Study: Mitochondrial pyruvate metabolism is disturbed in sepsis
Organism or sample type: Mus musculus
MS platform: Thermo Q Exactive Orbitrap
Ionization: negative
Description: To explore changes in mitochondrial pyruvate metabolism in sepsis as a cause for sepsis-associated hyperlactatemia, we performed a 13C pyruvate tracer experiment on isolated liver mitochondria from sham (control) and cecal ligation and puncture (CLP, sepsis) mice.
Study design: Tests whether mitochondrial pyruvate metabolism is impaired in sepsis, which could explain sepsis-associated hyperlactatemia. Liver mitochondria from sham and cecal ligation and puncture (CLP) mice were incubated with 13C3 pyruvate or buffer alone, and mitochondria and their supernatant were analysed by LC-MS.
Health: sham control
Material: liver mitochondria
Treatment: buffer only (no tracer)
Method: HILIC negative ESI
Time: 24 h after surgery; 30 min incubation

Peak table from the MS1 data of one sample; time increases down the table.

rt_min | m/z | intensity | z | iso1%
14.57 | 124.040 | 6.6e5 | - | -
14.58 | 101.024 | 1.4e7 | - | -
14.59 | 131.071 | 1.3e6 | - | -
14.62 | 133.014 | 6.7e6 | - | -
14.62 | 147.030 | 2.9e6 | - | -
14.66 | 155.071 | 1.3e7 | - | -
14.66 | 175.097 | 7.8e6 | - | -
14.66 | 173.009 | 5.1e5 | - | -
14.68 | 97.066 | 6.9e5 | - | -
14.68 | 656.031 | 5.1e5 | - | -
14.69 | 580.046 | 1.4e6 | 1 | 19
14.69 | 116.983 | 9.3e5 | - | -
14.69 | 243.894 | 7.0e5 | - | -
14.70 | 156.066 | 1.0e6 | - | -
14.70 | 88.988 | 1.3e7 | - | -
14.70 | 175.097 | 9.2e6 | - | -
14.70 | 188.913 | 6.7e5 | - | -
14.70 | 590.090 | 5.0e5 | - | -
14.73 | 147.030 | 2.0e6 | - | -
14.73 | 153.056 | 1.2e6 | - | -
14.75 | 220.939 | 4.6e5 | - | -
14.77 | 170.991 | 7.3e5 | - | -
14.77 | 470.142 | 4.9e5 | - | -
14.81 | 113.061 | 1.3e6 | - | -
14.82 | 238.108 | 9.0e5 | - | -
14.83 | 145.050 | 4.1e6 | - | -
14.86 | 440.048 | 3.9e6 | 1 | 15
14.88 | 141.019 | 3.9e6 | - | -
14.89 | 181.045 | 4.4e5 | - | -
14.90 | 293.113 | 8.3e5 | - | -
14.93 | 147.030 | 1.9e6 | - | -
14.94 | 97.029 | 2.4e6 | 1 | 6
14.94 | 71.014 | 8.4e5 | - | -
14.96 | 141.019 | 4.2e6 | - | -
14.97 | 224.056 | 2.9e6 | 1 | 10
14.97 | 265.082 | 4.5e5 | - | -
14.98 | 155.071 | 1.4e7 | - | -
14.98 | 200.129 | 1.8e6 | - | -
14.98 | 275.016 | 7.8e5 | - | -
14.98 | 116.928 | 1.4e7 | - | -
14.98 | 184.985 | 1.5e6 | - | -
14.99 | 99.006 | 5.5e5 | - | -
15.00 | 147.030 | 2.0e6 | - | -
15.01 | 111.081 | 9.4e6 | 1 | 8
15.01 | 155.002 | 7.2e6 | - | -
15.01 | 147.020 | 8.5e5 | - | -
15.01 | 293.149 | 7.2e5 | - | -
15.04 | 175.097 | 1.1e7 | - | -
15.06 | 127.001 | 1.4e6 | - | -
15.07 | 145.087 | 1.1e7 | 1 | 9
15.07 | 205.035 | 2.2e6 | 1 | 7
15.07 | 147.030 | 2.0e6 | - | -
15.08 | 155.071 | 1.4e7 | - | -
15.08 | 176.909 | 5.1e5 | - | -
15.09 | 175.097 | 1.2e7 | 1 | 9
15.09 | 113.022 | 1.2e6 | - | -
15.09 | 223.019 | 9.0e5 | - | -
15.10 | 402.993 | 1.6e6 | - | -
15.13 | 232.978 | 5.0e5 | - | -
15.14 | 142.020 | 8.8e5 | - | -
15.14 | 333.111 | 8.6e5 | - | -
15.14 | 186.973 | 8.0e5 | - | -
15.15 | 208.134 | 2.9e6 | - | -
15.15 | 159.066 | 2.0e6 | - | -
15.15 | 147.030 | 2.0e6 | - | -
15.15 | 177.040 | 1.5e6 | - | -
15.15 | 185.009 | 1.3e6 | - | -
15.15 | 191.056 | 8.9e5 | - | -
15.15 | 257.102 | 4.4e5 | - | -
15.15 | 167.035 | 4.4e5 | - | -
15.18 | 116.928 | 1.4e7 | - | -
15.20 | 280.157 | 1.3e6 | - | -
15.20 | 115.919 | 7.2e5 | - | -
15.23 | 228.123 | 2.3e6 | - | -
15.24 | 357.087 | 1.2e7 | 1 | 12
15.25 | 235.027 | 7.0e5 | - | -
15.26 | 300.180 | 1.0e6 | 1 | 19
15.26 | 140.035 | 6.9e5 | - | -
15.26 | 244.154 | 6.4e5 | - | -
15.26 | 180.066 | 4.4e5 | - | -
15.28 | 240.160 | 8.3e5 | - | -
15.31 | 186.113 | 1.7e6 | - | -
15.34 | 280.157 | 2.3e6 | - | -
15.34 | 147.030 | 1.6e6 | - | -
15.35 | 200.092 | 3.0e6 | 1 | 10
15.37 | 243.134 | 5.2e5 | - | -
15.40 | 261.127 | 5.9e5 | - | -
15.42 | 136.077 | 7.5e5 | - | -
15.43 | 130.944 | 1.0e7 | - | -
15.44 | 280.157 | 3.0e6 | - | -
15.48 | 280.157 | 3.6e6 | - | -
15.48 | 127.076 | 1.9e6 | - | -
15.49 | 125.061 | 3.0e6 | - | -
15.50 | 272.113 | 1.6e6 | - | -
15.55 | 281.161 | 4.8e5 | - | -
15.55 | 664.116 | 6.7e5 | - | -
15.62 | 143.035 | 9.1e6 | 1 | 7
15.62 | 170.118 | 2.4e6 | - | -
15.62 | 99.045 | 2.0e6 | 1 | 6
15.62 | 219.050 | 6.7e5 | - | -
15.63 | 130.944 | 1.2e7 | - | -
15.69 | 130.944 | 1.1e7 | - | -
15.69 | 207.955 | 6.1e5 | - | -
15.72 | 141.017 | 1.3e7 | - | -
15.74 | 121.029 | 4.2e6 | - | -
15.75 | 286.237 | 6.3e5 | 1 | 18
15.77 | 226.071 | 2.1e6 | - | -
15.81 | 156.103 | 5.5e6 | - | -
15.82 | 147.030 | 1.2e6 | - | -
15.82 | 161.009 | 5.5e5 | - | -
15.83 | 130.944 | 1.1e7 | - | -
15.83 | 173.009 | 4.2e6 | 1 | 6
15.86 | 263.139 | 1.7e6 | - | -
15.87 | 99.081 | 8.5e5 | - | -
15.90 | 426.020 | 4.2e6 | 1 | 10
15.90 | 101.061 | 1.0e6 | - | -
15.91 | 147.030 | 1.3e6 | - | -
15.95 | 156.103 | 5.8e6 | - | -
15.97 | 448.003 | 4.8e5 | - | -
16.04 | 172.098 | 7.3e6 | - | -
16.04 | 157.087 | 4.8e6 | - | -
16.06 | 130.944 | 1.2e7 | - | -
16.06 | 742.066 | 2.1e6 | 1 | 23
16.08 | 147.030 | 1.4e6 | - | -
16.12 | 159.102 | 6.3e6 | - | -
16.19 | 298.068 | 1.2e6 | - | -
16.19 | 131.071 | 1.8e6 | - | -
16.20 | 157.087 | 1.2e7 | - | -
16.21 | 159.102 | 1.2e7 | - | -
16.23 | 157.087 | 1.2e7 | - | -
16.24 | 141.017 | 1.0e7 | - | -
16.24 | 100.933 | 7.9e6 | - | -
16.24 | 172.098 | 7.6e6 | - | -
16.29 | 116.928 | 1.4e7 | - | -
16.31 | 154.087 | 1.9e6 | - | -
16.31 | 173.101 | 7.1e5 | - | -
16.40 | 157.087 | 1.4e7 | - | -
16.40 | 130.944 | 1.2e7 | - | -
16.40 | 270.133 | 2.7e6 | - | -
16.45 | 246.016 | 5.3e5 | - | -
16.46 | 369.274 | 4.4e5 | - | -
16.47 | 175.061 | 9.0e6 | 1 | 8
16.47 | 300.107 | 4.9e5 | - | -
16.50 | 155.071 | 1.4e7 | - | -
16.50 | 141.017 | 1.1e7 | - | -
16.52 | 198.113 | 1.5e6 | 1 | 12
16.53 | 100.933 | 7.5e6 | - | -
16.53 | 239.089 | 5.1e5 | - | -
16.54 | 156.103 | 5.8e6 | - | -
16.56 | 288.180 | 3.1e6 | 1 | 16
16.56 | 156.074 | 1.5e6 | - | -
16.62 | 100.933 | 7.2e6 | - | -
16.62 | 115.040 | 6.1e6 | - | -
16.62 | 111.009 | 1.4e6 | 1 | 8
16.62 | 147.030 | 1.2e6 | - | -
16.62 | 97.029 | 1.1e6 | - | -
16.62 | 112.085 | 4.7e5 | - | -
16.68 | 147.030 | 1.1e6 | - | -
16.72 | 224.128 | 2.7e6 | 1 | 13
16.76 | 241.105 | 5.9e5 | - | -
16.78 | 130.944 | 1.1e7 | - | -
16.78 | 159.030 | 1.0e7 | - | -
16.80 | 258.133 | 1.8e6 | - | -
16.82 | 130.944 | 1.1e7 | - | -
16.82 | 160.033 | 6.6e5 | 1 | 17
16.84 | 125.024 | 8.5e5 | - | -
16.87 | 157.087 | 1.3e7 | - | -
16.88 | 226.071 | 4.5e5 | - | -
16.92 | 130.944 | 1.0e7 | - | -
16.92 | 147.030 | 1.1e6 | - | -
16.96 | 147.030 | 1.1e6 | - | -
16.99 | 157.087 | 1.3e7 | - | -
17.01 | 130.944 | 1.2e7 | - | -
17.01 | 147.030 | 1.4e6 | - | -
17.02 | 141.017 | 1.1e7 | - | -
17.02 | 100.933 | 7.9e6 | - | -
17.02 | 116.921 | 3.4e6 | - | -
17.02 | 142.124 | 1.8e6 | - | -
17.06 | 129.056 | 9.7e6 | - | -
17.06 | 147.030 | 1.1e6 | - | -
17.09 | 129.056 | 1.0e7 | - | -
17.12 | 145.087 | 5.5e6 | - | -
17.14 | 129.056 | 1.1e7 | - | -
17.18 | 284.113 | 7.8e5 | - | -
17.21 | 147.030 | 1.0e6 | - | -
17.22 | 226.069 | 6.7e5 | - | -
17.24 | 144.066 | 5.7e6 | 1 | 7
17.29 | 147.030 | 1.1e6 | - | -
17.35 | 145.087 | 7.2e6 | - | -
17.35 | 175.097 | 4.7e6 | - | -
17.40 | 286.128 | 1.1e6 | 1 | 15
17.44 | 130.944 | 1.1e7 | - | -
17.44 | 352.156 | 2.1e6 | - | -
17.46 | 145.087 | 9.1e6 | - | -
17.46 | 170.082 | 7.3e6 | - | -
17.50 | 141.017 | 1.2e7 | - | -
17.51 | 130.944 | 1.2e7 | - | -
17.51 | 145.087 | 1.0e7 | 1 | 8
17.51 | 161.045 | 4.2e6 | - | -
17.51 | 147.030 | 1.1e6 | - | -
17.51 | 171.085 | 6.2e5 | - | -
17.52 | 282.097 | 7.2e5 | - | -
17.53 | 130.944 | 1.2e7 | - | -
17.56 | 130.944 | 1.2e7 | - | -
17.61 | 156.103 | 4.6e6 | - | -
17.63 | 145.087 | 8.5e6 | - | -
17.65 | 141.017 | 1.3e7 | - | -
17.65 | 147.030 | 1.1e6 | - | -
17.70 | 130.944 | 1.2e7 | - | -
17.71 | 175.097 | 5.9e6 | - | -
17.71 | 155.002 | 4.4e6 | - | -
17.71 | 187.097 | 4.1e6 | - | -
17.71 | 165.019 | 9.7e5 | - | -
17.73 | 159.066 | 1.3e6 | - | -
17.74 | 182.118 | 1.4e6 | - | -
17.75 | 274.165 | 1.0e6 | - | -
17.77 | 175.097 | 5.6e6 | 1 | 9
17.77 | 286.165 | 2.2e6 | - | -
17.78 | 141.017 | 1.4e7 | - | -
17.78 | 130.944 | 1.2e7 | - | -
17.78 | 129.056 | 1.0e7 | 1 | 7
17.78 | 143.108 | 3.3e6 | 1 | 9
17.78 | 147.030 | 1.1e6 | - | -
17.78 | 167.035 | 1.0e6 | - | -
17.90 | 157.050 | 1.5e6 | 1 | 9
17.90 | 206.082 | 5.7e5 | - | -
17.97 | 128.108 | 7.8e5 | - | -
17.98 | 236.092 | 4.3e5 | - | -
17.99 | 205.035 | 6.2e5 | - | -
18.00 | 130.944 | 1.1e7 | - | -
18.04 | 147.030 | 1.2e6 | - | -
18.16 | 130.944 | 1.1e7 | - | -
18.16 | 243.170 | 3.7e6 | - | -
18.20 | 244.174 | 5.0e5 | - | -
18.24 | 147.030 | 1.1e6 | - | -
18.36 | 147.030 | 1.2e6 | - | -
18.36 | 137.024 | 1.2e6 | - | -
18.45 | 130.944 | 1.1e7 | - | -
18.45 | 143.071 | 2.5e6 | - | -
18.45 | 195.150 | 5.6e5 | - | -
18.49 | 228.087 | 5.5e5 | - | -
18.51 | 130.944 | 1.1e7 | - | -
18.54 | 141.017 | 1.4e7 | - | -
18.54 | 116.928 | 1.2e7 | - | -
18.58 | 130.944 | 1.1e7 | - | -
18.59 | 426.020 | 5.4e5 | - | -
18.64 | 113.022 | 1.1e6 | - | -
18.64 | 230.139 | 6.9e5 | - | -
18.69 | 186.113 | 3.9e6 | - | -
18.69 | 147.030 | 1.3e6 | - | -
18.69 | 154.051 | 1.0e6 | - | -
18.70 | 231.086 | 4.9e5 | - | -
18.73 | 147.030 | 1.1e6 | - | -
18.77 | 130.944 | 1.1e7 | - | -
18.79 | 147.030 | 1.1e6 | - | -
18.83 | 130.944 | 1.1e7 | - | -
18.89 | 130.944 | 1.2e7 | - | -
18.94 | 147.030 | 1.2e6 | - | -
19.03 | 178.087 | 1.3e6 | 1 | 11
19.03 | 212.092 | 1.1e6 | 1 | 12
19.04 | 130.944 | 1.2e7 | - | -
19.04 | 225.160 | 4.5e5 | - | -
19.05 | 147.030 | 1.2e6 | - | -
19.05 | 99.006 | 4.7e5 | - | -
19.09 | 147.030 | 1.2e6 | - | -
19.12 | 296.185 | 5.8e5 | - | -
19.14 | 130.944 | 1.2e7 | - | -
19.14 | 147.030 | 1.2e6 | - | -
19.16 | 116.928 | 1.4e7 | - | -
19.21 | 130.944 | 1.2e7 | - | -
19.21 | 147.030 | 1.2e6 | - | -
19.26 | 260.149 | 1.1e6 | - | -
19.30 | 130.944 | 1.2e7 | - | -
19.30 | 157.087 | 1.0e7 | 1 | 8
19.30 | 155.002 | 5.9e6 | - | -
19.31 | 141.019 | 5.0e5 | - | -
19.34 | 147.030 | 1.4e6 | - | -
19.34 | 285.181 | 5.3e5 | - | -
19.37 | 169.062 | 8.5e5 | - | -
19.40 | 99.081 | 1.3e6 | - | -
19.40 | 239.139 | 1.2e6 | 1 | 12
19.40 | 240.087 | 6.2e5 | - | -
19.40 | 282.133 | 5.8e5 | - | -
19.40 | 141.019 | 5.4e5 | - | -
19.41 | 130.944 | 1.2e7 | - | -
19.41 | 171.066 | 4.1e6 | 1 | 8
19.41 | 163.040 | 1.1e6 | - | -
19.48 | 116.928 | 1.4e7 | - | -
19.48 | 147.030 | 1.3e6 | - | -
19.51 | 116.928 | 1.3e7 | - | -
19.51 | 130.944 | 1.2e7 | - | -
19.53 | 116.928 | 1.3e7 | - | -
19.59 | 147.030 | 1.4e6 | - | -
19.62 | 286.237 | 8.1e5 | - | -
19.66 | 188.101 | 4.9e5 | - | -
19.68 | 263.139 | 5.7e5 | - | -
19.68 | 199.097 | 4.6e5 | - | -
19.71 | 116.928 | 1.3e7 | - | -
19.71 | 113.097 | 1.3e7 | - | -
19.71 | 187.097 | 4.9e6 | - | -
19.71 | 147.030 | 1.4e6 | - | -
19.72 | 135.045 | 1.1e7 | - | -
19.72 | 151.076 | 5.3e5 | - | -
19.73 | 708.122 | 4.6e5 | - | -
19.73 | 579.027 | 4.4e5 | - | -
19.74 | 686.140 | 4.8e6 | 1 | 23
19.75 | 222.149 | 5.8e5 | - | -
19.76 | 114.100 | 1.1e6 | - | -
19.79 | 130.944 | 1.1e7 | - | -
19.79 | 147.030 | 1.5e6 | - | -
19.79 | 136.048 | 9.9e5 | - | -
19.79 | 195.100 | 5.3e5 | - | -
19.83 | 203.128 | 6.2e5 | - | -
19.87 | 251.111 | 5.1e5 | - | -
19.88 | 147.030 | 1.4e6 | - | -
19.91 | 250.107 | 3.5e6 | - | -
19.94 | 141.017 | 1.4e7 | - | -
19.97 | 171.102 | 3.9e6 | - | -
20.00 | 130.944 | 1.1e7 | - | -
20.00 | 147.030 | 1.5e6 | - | -
20.03 | 186.113 | 3.7e6 | 1 | 10
20.03 | 100.077 | 5.2e5 | - | -
20.06 | 108.996 | 1.6e6 | - | -
20.06 | 147.030 | 1.5e6 | - | -
20.06 | 169.087 | 1.4e6 | 1 | 11
20.11 | 116.928 | 1.2e7 | - | -
20.12 | 141.017 | 1.4e7 | - | -
20.12 | 147.041 | 1.2e6 | - | -
20.17 | 130.944 | 1.2e7 | - | -
20.17 | 101.024 | 8.4e6 | - | -
20.17 | 214.108 | 2.6e6 | - | -
20.17 | 125.097 | 8.7e5 | - | -
20.18 | 198.113 | 2.2e6 | - | -
20.18 | 154.124 | 1.1e6 | - | -
20.20 | 621.037 | 8.9e5 | 1 | 21
20.23 | 256.227 | 8.4e5 | - | -
20.27 | 130.944 | 1.2e7 | - | -
20.30 | 147.030 | 1.4e6 | - | -
20.33 | 189.076 | 5.3e5 | - | -
20.35 | 201.132 | 4.7e5 | - | -
20.37 | 130.944 | 1.1e7 | - | -
20.37 | 200.129 | 4.0e6 | - | -
20.38 | 141.017 | 1.3e7 | - | -
20.38 | 147.030 | 1.3e6 | - | -
20.42 | 116.928 | 1.2e7 | - | -
20.44 | 298.201 | 4.7e5 | - | -
20.47 | 159.102 | 1.2e7 | - | -
20.54 | 130.944 | 1.1e7 | - | -
20.54 | 147.030 | 1.6e6 | - | -
20.54 | 303.137 | 1.1e6 | 1 | 14
20.54 | 183.122 | 6.7e5 | - | -
20.57 | 147.030 | 1.3e6 | - | -
20.62 | 660.012 | 9.5e5 | - | -
20.62 | 505.988 | 8.7e5 | - | -
20.62 | 134.895 | 6.8e5 | - | -
20.62 | 806.129 | 5.0e5 | - | -
20.62 | 161.913 | 4.3e5 | - | -
20.63 | 318.510 | 4.4e6 | - | -
20.63 | 639.034 | 1.9e6 | - | -
20.63 | 200.858 | 6.5e5 | - | -
20.64 | 88.988 | 9.5e5 | - | -
20.65 | 96.960 | 5.8e5 | - | -
20.65 | 784.147 | 6.4e6 | 1 | 31
20.66 | 638.030 | 1.1e7 | - | -
20.66 | 70.895 | 4.4e5 | - | -
20.69 | 159.106 | 5.8e5 | - | -
20.72 | 295.201 | 6.8e5 | - | -
20.73 | 277.154 | 2.1e6 | 1 | 17
20.73 | 272.113 | 9.9e5 | - | -
20.74 | 640.034 | 5.2e5 | - | -
20.76 | 182.118 | 6.2e6 | - | -
20.76 | 191.019 | 2.6e6 | - | -
20.76 | 241.105 | 1.2e6 | 1 | 12
20.76 | 319.011 | 6.5e5 | - | -
20.78 | 142.124 | 6.5e6 | - | -
20.84 | 161.107 | 8.2e5 | - | -
20.87 | 159.106 | 7.1e5 | - | -
20.88 | 184.097 | 3.4e6 | - | -
20.89 | 142.124 | 1.3e7 | - | -
20.90 | 122.061 | 7.3e5 | - | -
20.90 | 137.084 | 5.9e5 | - | -
20.91 | 729.154 | 6.7e5 | - | -
20.91 | 130.944 | 1.2e7 | 1 | 1
20.91 | 168.103 | 8.0e5 | - | -
20.92 | 142.124 | 1.4e7 | 1 | 9
20.92 | 279.206 | 3.2e6 | 1 | 19
20.92 | 339.226 | 1.9e6 | - | -
20.93 | 728.150 | 2.3e6 | - | -
20.95 | 186.113 | 7.3e6 | - | -
20.96 | 115.076 | 1.4e6 | - | -
20.96 | 159.106 | 5.9e5 | - | -
20.99 | 168.066 | 1.2e6 | - | -
21.02 | 187.116 | 7.3e5 | - | -
21.02 | 252.087 | 4.4e5 | - | -
21.03 | 313.212 | 1.5e6 | - | -
21.03 | 253.118 | 5.6e5 | - | -
21.04 | 144.103 | 8.8e5 | - | -
21.05 | 256.118 | 2.0e6 | 1 | 14
21.05 | 253.191 | 7.2e5 | - | -
21.05 | 424.153 | 4.9e5 | - | -
